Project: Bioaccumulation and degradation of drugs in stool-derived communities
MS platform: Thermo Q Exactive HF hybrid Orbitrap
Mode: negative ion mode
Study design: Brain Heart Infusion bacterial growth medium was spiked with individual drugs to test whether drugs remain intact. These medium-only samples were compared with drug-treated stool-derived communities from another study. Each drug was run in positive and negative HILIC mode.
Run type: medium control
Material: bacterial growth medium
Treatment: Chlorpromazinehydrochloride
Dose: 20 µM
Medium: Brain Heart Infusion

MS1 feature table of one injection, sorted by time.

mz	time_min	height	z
397.246	2.30	7.5e5	-
499.918	2.30	6.3e5	-
431.230	2.30	5.2e5	1
583.878	2.30	3.8e5	-
288.084	2.30	3.6e5	-
303.167	2.30	3.3e5	-
257.162	2.30	3.2e5	-
667.841	2.30	2.6e5	-
211.062	2.30	2.3e5	-
384.154	2.30	1.9e5	-
501.916	2.30	1.8e5	-
245.093	2.30	1.3e5	-
363.179	2.31	1.1e6	-
370.815	2.31	4.6e5	-
337.152	2.31	3.4e5	-
214.919	2.31	3.4e5	-
410.170	2.31	3.3e5	-
288.851	2.31	2.7e5	-
300.135	2.31	2.6e5	-
372.813	2.31	2.1e5	-
454.777	2.31	1.8e5	-
464.805	2.32	1.4e6	1
291.099	2.32	9.5e5	1
381.972	2.32	8.0e5	-
247.112	2.32	6.5e5	-
425.205	2.32	6.4e5	1
298.010	2.32	6.1e5	-
409.184	2.32	5.7e5	1
465.933	2.32	5.4e5	-
632.728	2.32	4.2e5	-
549.895	2.32	4.2e5	-
716.690	2.32	2.0e5	-
345.086	2.32	1.8e5	-
153.031	2.32	1.8e5	-
383.970	2.32	1.7e5	-
211.082	2.32	1.6e5	-
375.060	2.32	1.5e5	-
540.736	2.32	1.4e5	-
299.138	2.33	1.4e6	-
548.767	2.33	9.5e5	-
197.066	2.33	8.0e5	1
550.765	2.33	4.3e5	-
170.057	2.33	3.9e5	-
633.856	2.33	3.5e5	-
634.727	2.33	2.9e5	-
176.092	2.33	2.5e5	-
282.156	2.33	2.2e5	-
717.818	2.33	2.1e5	-
131.084	2.33	1.9e5	-
439.220	2.33	1.9e5	-
551.893	2.33	1.4e5	-
249.099	2.33	1.4e5	-
456.774	2.33	1.4e5	-
243.062	2.33	5.3e5	1
429.218	2.33	4.9e5	1
200.067	2.33	4.5e5	-
224.115	2.33	2.8e5	-
468.148	2.33	2.4e5	-
538.738	2.33	1.6e5	-
718.689	2.33	1.5e5	-
318.158	2.34	1.1e6	-
364.163	2.34	3.1e5	-
196.947	2.34	2.0e5	-
141.066	2.34	1.4e5	-
311.102	2.35	9.8e5	1
310.151	2.35	9.0e5	-
293.151	2.35	6.6e5	1
333.178	2.35	5.1e5	-
287.173	2.35	5.1e5	-
332.165	2.35	4.6e5	1
389.194	2.35	2.1e5	-
498.203	2.35	1.4e5	-
616.245	2.35	1.3e5	-
190.928	2.36	6.2e5	-
237.099	2.36	3.0e5	-
395.063	2.36	1.5e5	-
344.219	2.36	1.4e6	1
113.024	2.36	1.2e6	-
210.124	2.36	5.5e5	-
357.214	2.36	5.0e5	1
185.045	2.36	4.7e5	-
228.137	2.36	2.3e5	-
421.222	2.36	1.8e5	-
455.288	2.36	1.3e5	-
259.130	2.36	1.3e5	-
68.995	2.37	7.8e5	-
229.083	2.37	7.2e5	1
360.131	2.37	6.7e5	-
361.107	2.37	6.0e5	1
210.088	2.37	5.0e5	-
364.188	2.37	5.0e5	1
61.987	2.37	4.7e5	-
448.230	2.37	4.3e5	-
146.938	2.37	3.6e5	-
267.986	2.37	3.5e5	-
362.176	2.37	3.2e5	-
491.194	2.37	2.9e5	-
194.012	2.37	2.3e5	-
385.246	2.37	2.1e5	-
180.899	2.37	2.0e5	-
